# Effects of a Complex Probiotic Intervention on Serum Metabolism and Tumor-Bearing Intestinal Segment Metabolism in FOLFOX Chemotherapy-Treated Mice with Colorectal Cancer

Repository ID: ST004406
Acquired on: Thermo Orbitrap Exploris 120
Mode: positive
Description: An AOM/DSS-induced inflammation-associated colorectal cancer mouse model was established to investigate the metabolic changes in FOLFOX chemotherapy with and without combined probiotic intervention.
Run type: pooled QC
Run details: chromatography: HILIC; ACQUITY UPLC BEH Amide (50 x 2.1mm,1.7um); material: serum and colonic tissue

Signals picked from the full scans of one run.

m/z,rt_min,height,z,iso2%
470.384,1.87,5.0e6,1,-
790.557,1.87,3.6e6,1,-
522.355,1.88,3.7e8,1,-
137.046,1.88,7.0e7,1,-
410.266,1.88,7.8e6,1,-
102.128,1.88,6.7e6,-,-
560.311,1.88,6.4e6,1,-
706.378,1.88,5.8e6,1,9
562.422,1.88,4.2e6,1,-
510.355,1.89,3.7e7,1,5
538.423,1.89,1.3e7,1,6
74.096,1.89,1.0e7,-,-
1019.702,1.89,6.9e6,1,-
468.368,1.89,3.7e6,1,-
537.168,1.90,1.1e8,1,5
269.088,1.90,1.0e8,1,1
520.339,1.90,7.6e7,1,-
536.407,1.90,1.6e7,1,-
508.339,1.90,9.6e6,1,-
559.150,1.90,5.8e6,1,-
575.124,1.90,5.5e6,1,10
1017.685,1.90,4.7e6,1,-
496.338,1.91,1.5e9,1,5
518.321,1.91,2.7e7,1,-
442.352,1.91,2.6e7,1,-
991.670,1.91,2.3e7,1,16
534.295,1.91,2.2e7,1,9
534.391,1.91,1.7e7,1,-
444.368,1.91,1.2e7,1,-
1003.709,1.93,2.0e7,1,18
750.404,1.93,1.2e7,1,11
977.653,1.93,8.7e6,1,-
748.388,1.93,5.8e6,1,-
532.376,1.93,5.2e6,1,-
975.637,1.93,4.9e6,1,-
508.375,1.94,1.1e9,1,8
482.324,1.94,9.8e7,1,5
494.324,1.94,7.7e7,1,-
480.308,1.94,5.0e7,1,-
530.357,1.94,2.0e7,1,-
546.331,1.94,1.4e7,1,7
1015.744,1.94,6.5e6,1,28
496.375,1.95,1.4e7,1,-
440.336,1.95,1.0e7,1,-
506.360,1.96,8.7e7,1,-
494.359,1.96,3.1e7,1,-
478.292,1.96,7.3e6,1,-
217.154,1.96,5.6e6,1,-
482.359,1.97,9.3e8,1,5
454.292,1.97,6.4e7,1,4
416.337,1.97,4.1e7,1,4
468.309,1.97,3.7e7,1,5
504.342,1.97,2.8e7,1,-
520.316,1.97,1.8e7,1,8
414.321,1.97,1.1e7,1,-
722.373,1.97,4.0e6,1,-
480.344,1.98,1.6e8,1,-
466.329,1.98,1.1e8,1,-
452.277,1.98,8.1e6,1,-
584.370,1.98,6.8e6,1,-
502.327,1.98,5.0e6,1,-
488.311,1.98,4.9e6,1,-
734.410,1.98,4.7e6,1,-
468.344,1.99,7.5e7,1,4
412.305,1.99,4.3e6,1,-
292.075,2.00,1.6e7,1,4
454.329,2.01,9.3e7,1,4
440.313,2.01,7.9e7,1,4
462.296,2.01,5.7e6,1,-
476.311,2.01,4.5e6,1,-
388.306,2.02,1.9e7,1,4
386.290,2.02,6.6e6,1,-
240.102,2.02,4.6e6,1,-
307.044,2.04,3.0e7,1,7
384.274,2.04,5.3e6,1,-
291.070,2.05,1.8e7,-,-
136.062,2.06,4.0e6,-,-
288.192,2.09,5.4e6,1,-
360.275,2.10,9.8e6,1,-
111.055,2.10,5.4e6,1,-
358.259,2.10,4.2e6,1,-
281.150,2.10,3.7e6,1,-
271.075,2.15,1.8e7,1,4
136.062,2.16,6.7e6,-,-
203.139,2.17,7.6e6,1,-
155.129,2.18,4.8e6,1,-
233.149,2.18,4.2e6,1,-
487.178,2.19,1.4e8,1,4
244.093,2.19,4.9e7,1,1
112.050,2.19,3.1e7,1,-
266.075,2.19,1.7e7,1,1
282.049,2.19,1.4e7,1,7
223.108,2.19,1.3e7,1,-
509.160,2.19,4.3e6,1,-
253.118,2.19,4.3e6,1,-
260.185,2.20,3.4e7,1,1
355.136,2.20,6.8e6,1,2
332.243,2.22,1.2e7,1,-
158.129,2.23,9.6e6,1,14
263.139,2.23,5.1e6,1,-
88.112,2.23,4.9e6,1,-
136.062,2.27,1.1e7,1,-
130.097,2.30,5.9e6,1,-
160.076,2.31,1.1e7,1,-
104.107,2.32,8.5e6,1,-
244.079,2.32,5.8e6,1,-
570.283,2.33,3.9e6,1,-
233.150,2.33,3.9e6,1,-
162.112,2.34,4.7e6,1,-
246.169,2.35,2.4e8,1,1
127.098,2.35,6.2e6,-,-
173.071,2.39,1.8e7,1,-
190.097,2.40,2.5e7,1,-
304.212,2.40,1.8e7,1,-
136.062,2.40,1.1e7,-,-
526.314,2.41,2.2e7,1,5
104.107,2.43,5.4e6,-,-
127.098,2.45,2.5e7,-,-
227.086,2.45,1.2e7,1,-
243.060,2.45,8.4e6,1,10
89.034,2.45,8.1e6,1,-
112.050,2.45,7.0e6,-,-
583.324,2.45,4.2e6,1,-
203.139,2.46,9.4e6,1,-
302.196,2.46,4.1e6,1,-
166.086,2.47,2.6e8,1,-
120.081,2.47,3.2e7,1,-
284.099,2.49,3.4e7,1,1
322.055,2.49,3.3e7,1,7
152.057,2.49,2.8e7,1,-
306.081,2.49,2.0e7,1,1
86.096,2.49,7.9e6,-,-
219.134,2.50,6.2e6,1,-
132.102,2.51,2.7e8,1,-
86.096,2.51,5.4e7,1,-
135.121,2.51,4.5e7,1,-
189.123,2.51,8.1e6,1,-
294.145,2.51,4.7e6,1,-
232.154,2.52,6.9e8,1,1
188.070,2.52,3.1e7,1,-
205.097,2.52,1.5e7,1,-
89.115,2.52,8.2e6,1,-
86.096,2.53,3.8e7,1,-
220.118,2.54,2.6e7,1,-
118.086,2.55,3.3e8,1,1
244.177,2.55,1.3e7,1,-
235.165,2.56,8.4e7,1,-
119.089,2.56,2.6e7,1,-
156.042,2.56,1.5e7,1,8
127.143,2.56,1.2e7,-,-
140.068,2.56,1.0e7,-,-
176.139,2.56,6.5e6,-,-
280.129,2.56,4.8e6,1,-
257.147,2.57,2.6e7,1,-
273.121,2.57,6.9e6,-,-
244.221,2.57,4.0e6,-,-
221.186,2.58,1.3e8,1,1
207.207,2.61,2.0e7,1,-
104.107,2.62,1.1e9,1,-
105.110,2.62,5.7e7,1,-
132.102,2.63,5.1e7,-,-
183.062,2.63,7.5e6,1,-
270.202,2.63,3.6e6,1,-
140.002,2.66,3.9e6,-,-
276.181,2.70,6.0e6,1,-
239.103,2.70,4.7e6,1,-
130.097,2.71,4.5e6,-,-
150.058,2.72,7.2e7,1,4
133.032,2.72,7.1e6,1,4
189.135,2.72,4.7e6,1,-
218.138,2.73,7.1e8,1,1
282.120,2.73,7.7e6,1,-
138.055,2.73,4.9e6,1,-
140.002,2.74,5.9e6,1,-
181.028,2.74,5.7e6,1,-
260.160,2.74,5.1e6,1,-
165.051,2.75,9.0e6,1,16
175.119,2.76,3.7e6,1,-
162.076,2.78,9.8e6,1,-
215.139,2.78,5.2e6,1,-
350.218,2.79,7.7e6,1,-
143.048,2.80,3.8e6,-,-
126.022,2.81,2.3e8,1,4
251.036,2.81,3.9e7,1,9
501.066,2.81,3.5e7,1,17
626.080,2.81,2.4e7,1,24
376.051,2.81,1.2e7,1,14
751.095,2.81,8.6e6,1,28
876.110,2.81,5.2e6,1,34
127.025,2.81,5.1e6,-,-
518.092,2.81,3.8e6,1,19
138.055,2.84,7.7e6,1,-
72.081,2.84,5.6e6,-,-
118.086,2.86,1.3e8,1,1
130.097,2.86,2.2e7,1,-
104.071,2.86,5.3e6,-,-
72.081,2.88,2.5e7,1,-
140.002,2.88,4.1e6,-,-
137.071,2.89,9.0e6,1,-
269.161,2.89,4.8e6,1,-
